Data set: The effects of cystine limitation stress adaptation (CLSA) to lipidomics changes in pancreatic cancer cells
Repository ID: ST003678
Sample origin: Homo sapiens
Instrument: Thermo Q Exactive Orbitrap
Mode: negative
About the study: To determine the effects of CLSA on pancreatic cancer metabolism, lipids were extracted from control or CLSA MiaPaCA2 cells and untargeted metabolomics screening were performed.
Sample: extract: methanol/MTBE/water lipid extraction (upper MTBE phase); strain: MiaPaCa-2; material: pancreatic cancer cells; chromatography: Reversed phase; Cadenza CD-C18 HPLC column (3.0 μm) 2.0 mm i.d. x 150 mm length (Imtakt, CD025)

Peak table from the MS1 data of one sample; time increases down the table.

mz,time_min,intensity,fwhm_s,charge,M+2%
313.239,24.42,5.8e4,73,-,-
192.990,24.42,5.6e4,35,-,-
595.298,24.42,5.4e4,45,-,-
451.219,24.42,5.1e4,35,-,-
159.031,24.42,5.0e4,35,-,-
611.295,24.42,4.9e4,64,-,-
805.584,24.42,4.7e4,13,-,-
939.684,24.48,3.6e5,12,-,-
213.039,24.48,1.2e5,45,-,-
213.000,24.48,9.0e4,51,-,-
874.702,24.48,8.3e4,18,-,-
319.003,24.48,8.1e4,51,-,-
203.034,24.48,8.0e4,41,-,-
271.192,24.48,7.5e4,32,-,-
281.026,24.48,5.3e4,28,-,-
896.682,24.52,6.1e5,15,1,-
678.609,24.52,5.8e5,15,-,-
669.582,24.52,2.4e5,12,-,-
818.597,24.52,2.4e5,15,1,-
167.072,24.52,8.1e4,41,-,-
915.656,24.52,7.3e4,22,-,-
277.130,24.52,6.4e4,51,-,-
401.043,24.52,5.8e4,12,-,-
253.011,24.52,4.9e4,25,-,-
180.974,24.56,5.9e5,291,-,-
856.695,24.56,4.8e5,15,-,-
900.655,24.56,4.2e5,12,1,-
1036.757,24.56,3.9e5,12,-,-
992.732,24.56,1.9e5,15,1,-
358.996,24.56,9.0e4,58,-,-
257.006,24.56,8.5e4,72,-,-
593.283,24.56,7.0e4,25,-,-
333.018,24.56,6.3e4,38,-,-
287.033,24.56,6.3e4,75,-,-
371.172,24.56,6.3e4,35,-,-
275.150,24.56,5.9e4,25,-,-
225.077,24.56,5.8e4,67,-,-
353.025,24.56,5.4e4,28,-,-
367.265,24.56,5.0e4,41,-,-
261.134,24.56,4.9e4,65,-,-
248.961,24.62,5.7e5,65,-,-
384.936,24.62,1.4e5,41,-,-
391.002,24.62,9.3e4,51,-,-
146.967,24.62,8.4e4,38,-,-
242.944,24.62,8.3e4,41,-,-
423.188,24.62,7.7e4,35,-,-
521.224,24.62,7.0e4,18,-,-
216.014,24.62,6.6e4,35,-,-
339.009,24.62,6.5e4,70,-,-
501.036,24.62,6.0e4,70,-,-
483.046,24.62,5.8e4,22,-,-
307.002,24.62,5.6e4,41,-,-
429.037,24.62,5.4e4,22,-,-
844.955,24.62,5.4e4,22,-,-
465.019,24.62,5.4e4,41,-,-
275.077,24.62,5.2e4,25,-,-
277.093,24.62,5.0e4,73,-,-
459.149,24.62,5.0e4,25,-,-
369.000,24.62,4.9e4,32,-,-
247.119,24.62,4.9e4,20,-,-
265.951,24.62,4.9e4,16,-,-
806.612,24.67,4.6e5,13,-,-
650.612,24.67,4.6e5,13,-,-
818.633,24.67,2.0e5,16,1,-
914.651,24.67,1.2e5,25,-,-
264.935,24.67,7.8e4,38,-,-
393.177,24.67,7.2e4,65,-,-
211.135,24.67,7.2e4,33,-,-
544.966,24.67,6.4e4,41,-,-
431.156,24.67,6.2e4,51,-,-
242.177,24.67,6.1e4,41,-,-
174.086,24.67,6.0e4,88,-,-
417.214,24.67,5.7e4,25,-,-
197.964,24.67,5.4e4,25,-,-
225.114,24.67,5.4e4,22,-,-
362.154,24.67,4.8e4,32,-,-
964.709,24.73,5.6e5,13,1,-
784.628,24.73,4.8e5,17,1,-
866.671,24.73,3.0e5,17,1,-
743.608,24.73,1.8e5,13,-,-
1073.724,24.73,1.8e5,17,-,-
990.723,24.73,1.6e5,13,-,-
838.640,24.73,1.3e5,19,1,-
276.992,24.73,1.2e5,82,-,-
452.924,24.73,1.0e5,38,-,-
455.014,24.73,9.3e4,45,-,-
253.108,24.73,7.5e4,81,-,-
227.055,24.73,6.7e4,28,-,-
463.183,24.73,6.2e4,32,-,-
419.156,24.73,5.7e4,38,-,-
271.001,24.73,5.6e4,48,-,-
487.181,24.73,5.5e4,45,-,-
297.135,24.73,5.3e4,32,-,-
944.949,24.73,5.0e4,35,-,-
680.624,24.78,4.7e5,13,1,-
728.645,24.78,4.4e5,13,-,-
387.203,24.78,8.8e4,78,-,-
151.089,24.78,7.5e4,35,-,-
436.192,24.78,7.1e4,28,-,-
794.956,24.78,7.0e4,13,-,-
